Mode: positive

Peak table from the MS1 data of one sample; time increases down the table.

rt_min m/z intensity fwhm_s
15.51 717.690 1.1e1 5
15.52 538.535 4.8e1 11
15.52 622.624 4.4e1 18
15.52 637.637 2.3e1 4
15.52 633.614 2.1e1 13
15.52 544.486 2.1e1 5
15.52 140.961 1.9e1 5
15.52 530.460 1.7e1 4
15.52 112.083 1.2e1 6
15.53 580.572 4.6e1 12
15.53 608.596 4.2e1 4
15.53 588.550 3.0e1 8
15.53 146.985 2.5e1 7
15.53 605.576 2.1e1 9
15.53 658.623 2.0e1 5
15.53 124.960 1.2e1 4
15.53 524.516 5.6e1 6
15.53 110.018 3.6e1 18
15.53 484.488 3.0e1 4
15.53 636.642 3.0e1 3
15.53 593.576 2.7e1 10
15.53 678.690 2.4e1 5
15.53 617.584 1.7e1 11
15.53 680.676 1.4e1 5
15.54 441.327 6.0e1 5
15.54 145.955 3.5e1 7
15.54 453.778 3.0e1 4
15.54 572.511 2.9e1 3
15.54 138.976 2.5e1 5
15.54 512.516 2.5e1 4
15.54 928.244 1.8e1 4
15.54 481.318 1.7e1 7
15.55 582.582 3.8e1 5
15.55 245.881 3.6e1 9
15.55 553.543 2.5e1 4
15.55 401.291 2.2e1 7
15.55 607.585 2.1e1 4
15.55 619.596 1.8e1 3
15.55 495.459 1.8e1 5
15.55 513.517 1.5e1 5
15.56 538.526 5.7e1 8
15.56 662.653 3.2e1 8
15.56 286.913 1.9e1 5
15.56 856.494 1.6e1 5
15.56 698.644 1.4e1 4
15.57 562.524 4.4e1 4
15.57 560.519 2.7e1 3
15.57 518.470 1.4e1 5
15.57 700.654 1.1e1 3
15.57 627.553 1.0e1 4
15.58 604.577 4.6e1 4
15.58 510.493 3.8e1 5
15.58 520.478 2.6e1 11
15.58 532.477 2.1e1 3
15.58 286.904 1.5e1 4
15.58 536.512 5.2e1 11
15.58 596.604 4.2e1 7
15.59 534.502 3.3e1 13
15.59 650.646 3.2e1 13
15.59 497.499 1.3e1 5
15.60 632.611 3.3e1 6
15.60 142.989 3.2e1 11
15.60 480.448 2.2e1 5
15.60 575.530 1.9e1 9
15.60 649.641 1.9e1 9
15.60 188.973 1.1e1 5
15.61 646.617 3.6e1 7
15.61 616.581 3.3e1 16
15.61 453.786 2.8e1 5
15.61 688.658 2.6e1 7
15.61 663.644 2.3e1 2
15.61 628.575 2.0e1 4
15.61 549.529 1.6e1 5
15.61 156.992 1.5e1 8
15.61 188.978 1.2e1 4
15.62 540.545 4.1e1 10
15.62 612.625 2.6e1 5
15.62 102.131 1.7e1 4
15.62 429.308 1.2e1 4
15.63 593.278 2.7e1 3
15.63 138.981 2.6e1 7
15.63 607.590 2.4e1 4
15.63 656.589 1.6e1 5
15.63 102.507 1.1e1 4
15.64 591.563 2.9e1 7
15.64 589.540 2.4e1 5
15.64 467.284 1.8e1 7
15.64 627.575 1.2e1 5
15.64 599.406 5.8e1 5
15.65 186.981 5.5e1 12
15.65 634.626 3.3e1 2
15.65 146.981 3.1e1 12
15.65 666.671 2.3e1 12
15.65 927.243 1.7e1 7
15.65 401.280 1.7e1 3
15.66 538.536 5.6e1 6
15.66 578.565 5.6e1 6
15.66 145.959 3.9e1 8
15.66 624.640 3.3e1 3
15.66 549.511 2.9e1 3
15.66 101.506 2.8e1 7
15.67 614.559 2.7e1 5
15.67 638.656 2.4e1 5
15.67 528.530 1.8e1 3
15.67 286.909 1.8e1 6
15.67 675.629 1.6e1 4
15.67 158.964 1.6e1 4
15.67 519.459 1.4e1 4
15.67 117.964 1.4e1 9
15.68 550.529 5.9e1 14
15.68 520.482 2.5e1 4
15.68 140.960 2.4e1 6
15.69 562.530 5.1e1 7
15.69 636.646 3.7e1 6
15.69 508.484 2.9e1 6
15.69 664.664 2.9e1 9
15.69 605.580 2.7e1 5
15.69 621.616 2.5e1 5
15.69 606.588 4.9e1 9
15.69 526.528 3.9e1 3
15.69 498.501 2.6e1 8
15.69 694.703 9.6e0 7
15.70 182.967 5.8e1 19
15.70 554.560 5.4e1 25
15.70 284.911 2.8e1 6
15.70 478.445 1.1e1 4
15.71 590.559 5.0e1 8
15.71 508.284 2.0e1 4
15.71 494.822 1.9e1 4
15.71 573.507 1.8e1 3
15.71 639.673 1.3e1 4
15.72 112.519 6.1e1 5
15.72 422.302 2.6e1 5
15.72 688.665 2.6e1 4
15.72 429.401 2.5e1 10
15.72 635.619 2.3e1 3
15.72 413.269 2.0e1 6
15.73 620.606 5.2e1 15
15.73 571.396 3.5e1 4
15.73 101.008 2.1e1 5
15.73 165.994 2.1e1 4
15.73 528.542 2.0e1 5
15.73 637.633 1.9e1 6
15.73 391.290 1.4e1 3
15.74 550.524 5.3e1 6
15.74 674.650 3.2e1 6
15.74 561.512 2.5e1 12
15.75 510.492 4.3e1 11
15.75 141.962 4.2e1 7
15.75 650.647 3.7e1 6
15.75 649.635 2.6e1 4
15.75 471.254 2.6e1 3
15.75 560.519 2.5e1 4
15.75 541.559 2.2e1 3
15.75 548.513 4.2e1 19
15.75 357.256 1.6e1 4
15.76 524.512 5.3e1 22
15.76 553.549 3.6e1 4
15.76 512.506 3.1e1 3
15.76 401.286 2.4e1 9
15.76 684.624 1.8e1 4
15.77 568.573 5.6e1 24
15.77 562.523 4.4e1 4
15.77 365.267 4.1e1 6
15.77 634.627 3.8e1 4
15.77 574.524 3.7e1 5
15.77 572.516 2.5e1 5
15.77 611.641 2.4e1 5
15.77 453.785 2.3e1 5
15.77 665.655 1.8e1 8
15.77 100.961 1.5e1 3
15.78 608.598 5.8e1 3
15.78 595.600 2.4e1 4
15.78 647.619 2.2e1 5
15.78 506.483 1.7e1 7
15.78 686.655 1.5e1 5
15.78 470.462 1.2e1 3
15.79 622.624 5.2e1 3
15.79 636.638 5.0e1 13
15.79 632.612 4.1e1 4
15.79 496.485 3.6e1 6
15.79 549.508 2.5e1 4
15.79 101.010 1.9e1 13
15.79 601.535 1.8e1 4
15.79 619.450 1.4e1 5
15.80 245.880 2.9e1 4
15.80 583.587 2.5e1 8
15.80 542.553 2.3e1 6
15.80 484.491 2.2e1 5
15.80 589.553 2.1e1 5
15.80 527.541 1.5e1 4
15.80 575.408 1.3e1 6
15.80 494.816 1.2e1 4
15.80 592.581 6.3e1 10
15.80 594.589 5.6e1 16
15.80 606.594 5.3e1 5
15.80 648.639 4.5e1 13
15.80 588.541 4.4e1 7
15.80 512.517 3.1e1 7
15.80 313.274 3.1e1 3
15.81 522.495 4.1e1 7
15.81 688.650 2.3e1 6
15.81 575.511 2.3e1 4
15.82 551.531 3.8e1 3
15.82 586.518 3.2e1 5
15.82 674.643 3.2e1 4
15.82 664.663 3.1e1 6
15.82 471.249 3.0e1 4
15.82 352.196 2.6e1 5
15.82 165.989 2.1e1 9
15.82 638.374 1.3e1 3
15.82 113.968 1.2e1 10
15.82 694.707 1.1e1 5
15.83 636.624 5.3e1 8
15.83 553.540 3.2e1 4
15.83 927.244 2.9e1 9
15.83 337.275 2.0e1 7
15.84 620.609 6.2e1 13
15.84 313.260 3.9e1 5
15.84 644.592 3.9e1 4
15.84 638.647 3.0e1 11
15.84 690.683 2.9e1 4
15.84 356.189 2.9e1 6
15.84 542.564 2.8e1 10
15.84 508.476 2.5e1 4
15.85 354.196 5.9e1 6
15.85 610.623 4.3e1 4
15.85 565.542 4.2e1 11
15.85 630.600 3.5e1 7
15.85 680.674 1.8e1 4
15.86 554.554 6.2e1 5
15.86 616.569 4.3e1 9
15.86 551.527 3.7e1 4
15.86 494.455 2.6e1 4
15.86 443.328 2.4e1 5
15.86 637.638 2.2e1 4
15.86 518.463 2.1e1 5
15.86 538.522 5.7e1 6
15.86 624.628 4.9e1 6
15.86 596.611 3.8e1 4
15.86 621.607 2.7e1 11
15.86 575.537 2.3e1 4
15.86 445.312 1.9e1 5
15.86 380.335 1.4e1 5
15.87 536.518 4.9e1 7
15.87 579.570 4.1e1 9
15.87 605.575 3.7e1 4
15.87 553.549 2.7e1 3
15.87 678.689 2.2e1 5
15.87 217.106 1.8e1 2
15.87 856.504 1.4e1 9
15.88 520.479 2.9e1 9
15.88 675.661 1.9e1 5
15.88 504.438 1.5e1 4
15.89 571.472 2.0e1 8
15.89 523.489 1.7e1 4
15.90 590.558 5.9e1 6
15.90 622.616 5.5e1 6
15.90 562.527 5.1e1 18
15.90 661.643 2.6e1 6
15.90 625.648 2.2e1 3
15.90 547.496 2.0e1 3
15.90 273.169 1.1e1 4
15.91 606.596 5.9e1 3
15.91 141.987 4.7e1 3
15.91 567.566 3.6e1 4
15.91 712.456 4.5e1 4
15.91 508.482 3.2e1 4
15.91 407.332 3.2e1 9
15.91 487.364 2.1e1 10
15.91 528.550 2.1e1 4
15.91 718.713 2.0e1 5
15.91 101.504 1.3e1 4
15.92 604.575 5.8e1 20
15.92 560.515 3.4e1 6
15.92 563.517 3.3e1 4
15.92 616.411 2.7e1 5
15.92 537.512 2.6e1 9
15.92 633.431 2.5e1 7
15.92 573.515 2.5e1 4
15.92 514.520 1.6e1 5
15.93 582.588 4.8e1 7
15.93 648.636 4.2e1 8
15.93 619.602 2.9e1 8
15.93 618.407 1.9e1 4
15.93 391.290 1.2e1 4
15.94 380.209 5.2e1 4
15.94 650.647 4.6e1 8
15.94 542.554 2.9e1 5
15.94 645.620 2.1e1 4
15.94 732.527 1.0e1 4
15.95 561.514 2.6e1 3
15.95 637.652 2.3e1 7
15.95 861.480 1.7e1 8
15.95 557.457 1.4e1 6
15.95 527.523 1.3e1 5
15.96 534.506 4.1e1 9
15.96 602.561 4.1e1 20
15.97 581.578 4.4e1 12
15.97 182.964 4.4e1 6
15.97 646.612 4.0e1 6
15.97 510.487 4.0e1 5
15.97 384.347 2.9e1 3
15.97 563.537 2.8e1 3
15.97 573.505 1.8e1 4
15.97 552.547 5.9e1 10
15.97 596.591 4.5e1 6
15.97 539.523 3.6e1 4
15.97 535.502 3.4e1 11
15.97 577.545 3.0e1 7
15.97 607.588 2.7e1 7
15.97 142.991 1.9e1 5
15.97 651.447 1.8e1 2
15.97 102.130 1.7e1 8
15.97 110.019 1.6e1 5
15.98 674.648 3.0e1 2
15.98 569.572 2.3e1 7
15.98 532.478 2.1e1 6
15.99 596.608 4.0e1 4
15.99 600.536 2.2e1 4
15.99 938.587 2.0e1 5
15.99 661.635 1.7e1 3
15.99 712.672 1.2e1 3
16.00 642.586 3.2e1 6
16.01 550.527 5.9e1 3
16.01 813.500 5.8e1 9
16.01 568.567 5.5e1 6
16.01 632.611 4.9e1 9
16.01 574.528 3.4e1 6
16.01 546.488 3.3e1 4
16.01 603.548 3.0e1 5
16.01 575.521 2.7e1 7
16.01 145.956 2.4e1 7
16.01 494.465 2.3e1 4
16.01 399.305 1.5e1 4
16.01 456.457 1.1e1 4
16.02 652.658 4.1e1 7
16.02 629.580 2.2e1 9
16.02 665.675 2.0e1 7
16.02 507.459 1.7e1 5
16.02 808.560 1.3e1 4
16.02 564.541 5.8e1 3
16.02 550.536 5.3e1 8
16.02 582.596 4.9e1 9
16.02 562.538 4.5e1 5
16.02 624.641 3.9e1 8
16.02 638.656 3.7e1 4
16.02 146.981 3.3e1 16
16.02 674.653 3.2e1 3
16.02 570.592 2.7e1 3
16.02 671.606 2.4e1 3
16.02 678.689 2.2e1 6
16.02 136.022 1.5e1 6
16.02 526.413 1.5e1 4
16.03 554.546 5.3e1 2
16.03 633.411 4.4e1 4
16.03 649.427 2.8e1 4
16.03 927.248 1.7e1 5
16.04 582.581 4.3e1 4
16.04 522.496 3.8e1 12
16.04 660.641 3.6e1 13
16.04 649.406 3.2e1 4
16.04 561.507 2.7e1 5
16.04 685.424 1.3e1 5
16.05 228.195 4.9e1 5
16.05 650.648 4.2e1 4
16.05 534.494 3.9e1 8
16.05 664.651 3.5e1 4
16.05 243.888 3.4e1 5
16.05 633.603 2.9e1 13
16.05 563.518 2.8e1 3
16.05 523.500 2.4e1 11
16.05 413.272 2.3e1 5
16.05 647.632 2.3e1 7
16.05 102.093 1.4e1 7
16.06 540.550 4.8e1 5
16.06 610.605 4.3e1 4
16.06 410.237 2.4e1 4
16.06 647.613 2.4e1 4
16.06 112.518 2.3e1 6
16.07 621.620 3.2e1 4
16.07 643.589 2.5e1 5
16.07 310.489 1.9e1 3
16.08 275.278 5.8e1 2
16.08 554.559 5.0e1 6
16.08 648.633 4.8e1 3
16.08 332.292 4.7e1 3
16.08 646.620 4.1e1 5
16.08 311.573 2.9e1 5
16.08 112.089 1.8e1 11
16.08 677.672 1.6e1 5
16.08 598.635 1.4e1 4
16.08 410.357 1.2e1 5
16.08 632.614 4.3e1 6
16.08 579.559 4.2e1 8
16.08 200.165 4.2e1 5
16.09 636.643 4.5e1 5
16.09 644.608 3.9e1 2
16.09 182.194 3.3e1 8
16.09 508.483 3.1e1 5
